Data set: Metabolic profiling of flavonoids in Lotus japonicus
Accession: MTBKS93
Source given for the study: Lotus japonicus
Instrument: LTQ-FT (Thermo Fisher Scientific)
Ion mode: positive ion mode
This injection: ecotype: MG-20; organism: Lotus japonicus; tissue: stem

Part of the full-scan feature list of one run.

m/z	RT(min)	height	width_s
363.604	31.06	3.2e4	9
749.189	31.08	8.6e4	9
595.165	31.08	3.4e4	10
510.179	31.15	4.2e4	8
843.255	31.15	3.9e4	9
611.160	31.49	1.2e5	9
843.254	31.54	5.5e4	9
480.168	31.69	6.5e4	9
611.160	31.86	3.8e5	10
633.142	31.86	5.5e4	10
679.223	31.96	4.6e4	9
714.260	31.96	4.5e4	9
475.171	32.15	3.4e4	9
757.218	32.24	4.4e4	8
480.168	32.37	6.7e4	17
918.323	32.56	4.8e4	9
814.276	32.72	3.2e4	8
513.196	32.77	3.9e4	10
548.234	32.78	4.4e4	10
681.276	33.09	2.6e5	9
462.161	33.11	3.7e4	10
445.134	33.12	8.1e4	10
581.150	33.14	5.0e4	9
595.165	33.15	2.0e6	9
297.583	33.15	2.0e5	9
617.148	33.15	1.7e5	13
297.580	33.15	8.4e4	9
433.113	33.15	6.3e4	10
1251.236	33.15	5.2e4	8
626.122	33.15	3.2e4	10
1211.304	33.17	1.8e5	8
703.084	33.17	3.2e4	11
786.281	33.42	4.2e4	9
510.179	33.74	3.6e4	8
622.126	33.89	3.8e4	11
674.130	33.89	3.4e4	10
1213.311	33.91	7.9e4	12
626.122	33.91	5.4e4	11
614.139	33.91	4.3e4	13
595.154	33.92	6.1e5	11
1211.305	33.96	3.2e5	12
297.580	33.96	2.1e5	10
433.113	33.96	1.5e5	10
1243.242	33.96	6.3e4	12
911.218	33.96	5.7e4	11
814.987	33.96	4.8e4	11
595.165	33.97	6.3e6	9
297.583	33.97	6.8e5	9
596.157	33.97	1.8e5	10
1251.237	33.97	1.5e5	10
298.083	33.97	6.0e4	10
1208.296	33.97	3.6e4	9
378.035	33.99	3.3e4	21
617.148	34.02	2.2e5	17
703.084	34.02	3.9e4	16
625.176	34.32	9.9e4	8
376.038	34.32	3.3e4	15
449.108	34.37	3.2e4	9
595.166	34.38	3.6e5	10
1322.506	34.38	8.2e4	8
761.163	34.38	5.2e4	10
1327.461	34.40	6.4e4	8
635.233	34.41	6.9e5	10
670.270	34.41	4.5e5	10
675.226	34.41	1.6e5	12
317.617	34.41	5.5e4	10
335.136	34.41	3.3e4	10
490.228	34.43	4.5e4	10
947.328	34.43	3.8e4	8
411.140	34.58	4.9e4	10
741.223	34.63	1.3e5	9
510.179	34.65	4.1e4	9
565.155	34.78	8.0e5	9
587.137	34.78	8.3e4	11
282.578	34.78	7.1e4	8
1151.283	34.78	6.4e4	7
433.113	34.80	3.5e4	9
681.276	34.91	7.3e4	12
700.281	34.91	5.4e4	10
665.244	34.91	3.6e4	8
774.281	34.96	6.3e4	10
549.254	34.99	4.4e4	8
786.302	35.01	1.5e5	10
751.265	35.01	8.4e4	8
791.257	35.01	6.7e4	9
831.189	35.01	4.0e4	10
769.276	35.03	4.6e4	8
804.291	35.08	3.7e4	12
376.038	35.16	3.4e4	25
741.223	35.20	1.5e5	8
795.234	35.21	4.1e4	9
830.271	35.23	4.3e4	9
1003.327	35.28	4.9e4	14
695.145	35.31	3.4e4	10
800.260	35.33	5.1e4	10
765.223	35.35	6.1e4	9
599.197	35.53	5.0e4	9
543.184	35.61	3.3e4	9
503.191	35.63	1.2e5	9
538.228	35.63	9.5e4	9
681.166	35.68	1.1e6	10
703.148	35.68	9.6e4	10
340.583	35.68	8.8e4	9
340.580	35.68	4.1e4	9
743.079	35.68	3.3e4	9
374.144	35.78	3.5e4	11
475.217	35.86	5.0e4	9
492.244	35.87	2.8e5	9
457.207	35.87	1.3e5	9
578.157	35.87	5.0e4	10
1011.340	35.87	3.9e4	7
971.408	35.87	3.4e4	7
497.199	35.89	1.1e5	9
376.038	35.91	3.5e4	32
378.035	35.94	3.6e4	108
568.239	35.97	4.4e4	10
321.108	36.01	5.7e4	5
827.260	36.02	9.6e4	9
711.176	36.11	6.1e4	10
760.265	36.17	4.5e4	9
624.192	36.30	3.6e4	20
971.409	36.37	3.6e4	9
492.244	36.39	3.0e5	12
475.217	36.39	5.5e4	11
1011.340	36.39	3.4e4	9
457.207	36.39	3.3e4	11
497.199	36.40	1.5e5	11
721.234	36.43	9.5e4	9
756.271	36.45	8.7e4	9
1019.266	36.45	3.3e4	9
681.166	36.55	4.0e4	10
601.153	36.73	1.2e5	19
887.727	36.73	4.9e4	16
1220.250	36.73	4.2e4	16
1211.253	36.73	3.2e4	16
1179.315	36.75	2.1e5	15
1176.307	36.75	3.4e4	13
433.106	36.76	6.2e4	6
579.170	36.78	8.1e6	12
289.585	36.78	9.0e5	11
289.583	36.78	2.8e5	12
580.163	36.78	2.2e5	12
290.085	36.78	7.2e4	13
1157.334	36.78	6.2e4	13
814.988	36.78	5.1e4	13
433.113	36.79	5.3e5	12
725.229	36.79	2.7e5	9
871.286	36.79	4.2e4	8
216.557	36.79	3.2e4	12
1219.247	36.86	7.3e4	16
887.226	36.86	4.7e4	15
1221.245	36.86	4.3e4	15
723.137	36.87	5.2e4	20
577.079	36.87	3.3e4	19
751.244	36.91	1.5e5	10
786.281	36.92	1.4e5	9
791.237	36.92	6.2e4	9
756.271	37.04	1.2e5	10
721.234	37.04	1.1e5	10
761.226	37.04	4.0e4	9
378.035	37.04	3.6e4	65
609.181	37.14	6.3e4	9
786.302	37.19	5.0e4	9
751.265	37.20	3.7e4	10
1128.372	37.27	7.6e4	10
860.281	37.28	9.3e4	9
865.236	37.28	3.6e4	9
803.154	37.43	5.1e4	13
721.233	37.48	1.7e6	11
360.617	37.48	1.5e5	11
559.181	37.48	1.2e5	11
1499.463	37.48	7.1e4	9
360.614	37.48	6.6e4	11
793.164	37.48	6.4e4	12
240.414	37.48	3.9e4	9
805.153	37.48	3.4e4	12
756.270	37.50	1.5e6	12
761.226	37.50	4.4e5	12
1494.508	37.50	1.7e5	9
589.192	37.50	1.4e5	11
378.136	37.50	1.2e5	12
801.158	37.50	9.9e4	14
378.132	37.50	5.5e4	11
376.038	37.53	3.7e4	119
689.279	37.56	3.6e4	9
667.297	37.58	1.8e5	10
863.257	37.77	2.2e5	13
841.275	37.79	1.0e6	11
420.638	37.79	8.9e4	11
420.633	37.79	3.9e4	11
433.113	37.81	5.4e4	11
864.261	37.82	9.0e4	13
378.035	37.99	3.7e4	81
667.297	38.01	1.5e5	11
665.281	38.11	3.3e4	9
758.265	38.12	3.6e4	9
654.239	38.17	1.6e5	12
619.202	38.17	1.5e5	14
659.194	38.17	7.4e4	14
624.192	38.30	3.7e4	13
665.281	38.52	3.3e4	17
770.250	38.75	4.1e4	9
334.150	38.82	4.0e4	5
1333.586	38.83	3.7e4	7
667.297	38.85	1.7e6	10
689.279	38.85	3.0e5	11
729.211	38.85	1.7e5	10
721.216	38.85	6.7e4	11
333.646	38.85	6.5e4	10
733.206	38.85	6.3e4	10
333.649	38.86	1.4e5	10
222.434	38.86	3.9e4	8
378.035	38.93	3.8e4	29
384.006	38.93	3.5e4	16
559.181	38.94	8.4e4	11
589.191	38.96	4.4e5	11
624.228	38.96	3.8e5	11
629.184	38.96	1.9e5	11
580.097	38.96	4.2e4	10
294.596	38.96	3.4e4	11
519.207	39.01	1.4e5	10
541.189	39.01	8.4e4	12
861.178	39.01	6.3e4	10
853.184	39.01	4.4e4	8
536.234	39.02	1.2e5	13
378.035	39.12	3.8e4	79
490.220	39.12	3.4e4	5
490.228	39.15	2.7e5	10
473.202	39.15	1.6e5	11
495.183	39.15	1.4e5	11
576.142	39.17	3.8e4	10
490.220	39.17	3.5e4	7
1214.372	39.18	1.1e5	10
1007.308	39.18	3.9e4	9
721.233	39.23	3.8e4	10
756.270	39.23	3.5e4	10
667.297	39.33	1.3e6	10
333.649	39.33	1.1e5	10
333.646	39.33	5.0e4	10
821.247	39.33	4.9e4	10
989.494	39.34	2.2e5	8
689.279	39.34	2.0e5	10
729.211	39.34	1.0e5	10
816.291	39.34	8.6e4	9
721.216	39.34	4.1e4	10
733.206	39.34	3.5e4	10
635.271	39.34	3.5e4	9
376.038	39.36	4.0e4	118
384.006	39.36	3.6e4	19
623.037	39.37	3.7e4	11
615.043	39.37	3.5e4	11
578.150	39.37	3.3e4	11
580.097	39.37	3.2e4	10
879.129	39.39	3.3e4	11
846.266	39.44	8.0e4	9
729.275	39.45	4.3e4	11
1107.558	39.50	7.2e4	9
1275.597	39.50	7.2e4	12
1253.614	39.52	6.5e5	10
959.520	39.52	2.4e5	10
1091.562	39.52	9.6e4	10
626.809	39.52	6.2e4	10
1254.116	39.53	5.7e4	8
711.270	39.65	8.9e4	9
751.263	39.65	7.0e4	9
746.307	39.66	1.4e5	9
729.281	39.66	3.3e4	10
693.239	39.70	3.9e4	10
728.276	39.70	3.5e4	10
1239.599	39.76	1.2e5	9
945.504	39.76	4.4e4	9
848.297	39.78	5.1e4	10
1253.614	40.05	6.2e4	10
433.047	40.05	3.3e4	12
644.312	40.06	4.6e4	10
388.160	40.10	1.8e5	12
393.115	40.10	7.7e4	12
649.267	40.10	5.6e4	9
1239.598	40.16	8.0e4	8
848.296	40.16	4.2e4	10
945.504	40.16	3.7e4	8
756.270	40.19	3.4e4	10
628.223	40.41	1.8e5	9
611.197	40.41	5.2e4	10
633.179	40.41	5.0e4	10
550.168	40.41	3.3e4	10
1100.334	40.42	3.7e5	10
1122.316	40.42	9.4e4	10
668.230	40.42	9.2e4	9
271.188	40.48	3.2e4	41
720.289	40.66	4.4e4	10
844.265	40.80	4.7e4	11
665.281	40.82	4.4e5	9
647.271	40.82	5.7e4	9
332.641	40.82	3.2e4	10
526.218	40.84	5.3e4	11
1339.614	40.85	3.5e5	9
1361.597	40.85	5.1e4	11
959.520	40.89	2.3e5	10
813.463	40.89	3.4e4	8
271.188	40.94	3.3e4	17
1267.630	40.98	5.5e4	13
787.207	41.00	4.7e4	8
1325.599	41.08	9.7e4	9
945.504	41.08	6.1e4	8
612.203	41.08	5.7e4	9
378.035	41.08	3.9e4	125
665.281	41.15	1.5e5	10
667.297	41.18	4.7e4	10
748.263	41.32	5.4e4	11
536.234	41.38	4.4e4	10
519.207	41.38	3.8e4	9
1325.599	41.45	5.3e4	8
945.505	41.46	5.0e4	8
771.213	41.58	3.8e4	10
667.297	41.62	1.8e5	10
971.317	41.72	4.0e4	10
271.188	41.78	3.2e4	13
700.281	41.80	5.1e4	10
815.275	41.85	3.6e4	11
718.252	41.88	6.3e4	14
1042.391	41.98	7.1e4	13
1007.354	42.02	6.7e4	12
748.263	42.02	5.7e4	11
1047.346	42.02	5.1e4	11
459.222	42.05	5.0e4	10
1353.631	42.08	1.0e5	10
943.525	42.08	4.2e4	10
634.185	42.11	1.1e5	10
594.193	42.11	5.2e4	10
674.117	42.11	5.1e4	10
612.203	42.13	3.5e5	10
629.230	42.13	1.1e5	10
641.207	42.24	3.9e4	10
1047.346	42.28	4.3e4	13
1042.390	42.29	6.4e4	12
688.242	42.48	5.1e4	15
718.253	42.53	4.1e4	15
667.297	42.66	2.6e5	10
883.361	42.66	4.7e4	9
1289.576	42.68	5.9e4	11
633.799	42.68	5.2e4	9
1267.594	42.69	5.6e5	10
973.500	42.69	2.3e5	9
1135.552	42.71	7.7e4	10
827.442	42.73	4.2e4	10
1105.542	42.73	3.8e4	10
1253.614	42.76	2.6e5	10
959.520	42.78	5.4e4	11
670.234	42.81	6.8e4	10
1121.572	42.81	4.9e4	10
859.338	42.83	1.2e5	9
894.375	42.83	5.4e4	9
943.525	42.94	1.2e5	10
1237.619	42.96	5.9e5	9
1075.567	42.96	5.9e4	10
618.811	42.96	5.5e4	9
271.188	42.96	3.3e4	14
886.361	42.97	1.4e5	10
1259.602	42.97	6.0e4	11
1091.562	42.97	3.7e4	10
1107.558	43.10	4.0e4	13
474.233	43.19	4.0e4	10
1223.604	43.19	3.5e4	8
479.189	43.20	6.1e4	10
457.207	43.22	2.2e5	11
665.282	43.27	3.7e4	11
858.281	43.42	3.5e4	9
1092.064	43.50	7.8e4	9
714.224	43.51	3.3e5	9
719.179	43.51	7.8e4	11
759.111	43.51	5.6e4	10
439.357	43.51	5.4e4	10
929.510	43.51	5.2e4	9
783.453	43.51	5.0e4	9
765.442	43.51	3.8e4	9
697.198	43.53	1.2e5	10
378.035	43.53	4.1e4	105
376.038	43.55	4.3e4	145
1223.605	43.56	3.8e4	12
363.857	43.58	6.4e4	10
945.505	43.60	3.2e5	12
545.782	43.60	2.9e5	10
459.223	43.60	1.5e5	10
813.463	43.60	1.1e5	11
363.853	43.60	7.4e4	10
364.187	43.60	3.4e4	10
272.891	43.60	3.3e4	9
1091.561	43.61	2.8e6	11
959.521	43.61	2.6e5	13
545.773	43.61	1.2e5	10
363.860	43.61	4.2e4	11
235.180	43.61	3.4e4	30
1113.545	43.63	1.3e5	14
487.215	43.69	4.7e4	10
482.260	43.71	6.4e4	9
1121.572	43.76	6.6e4	10
1135.551	43.79	2.1e5	9
973.500	43.81	5.6e4	10
1077.546	43.97	3.8e5	8
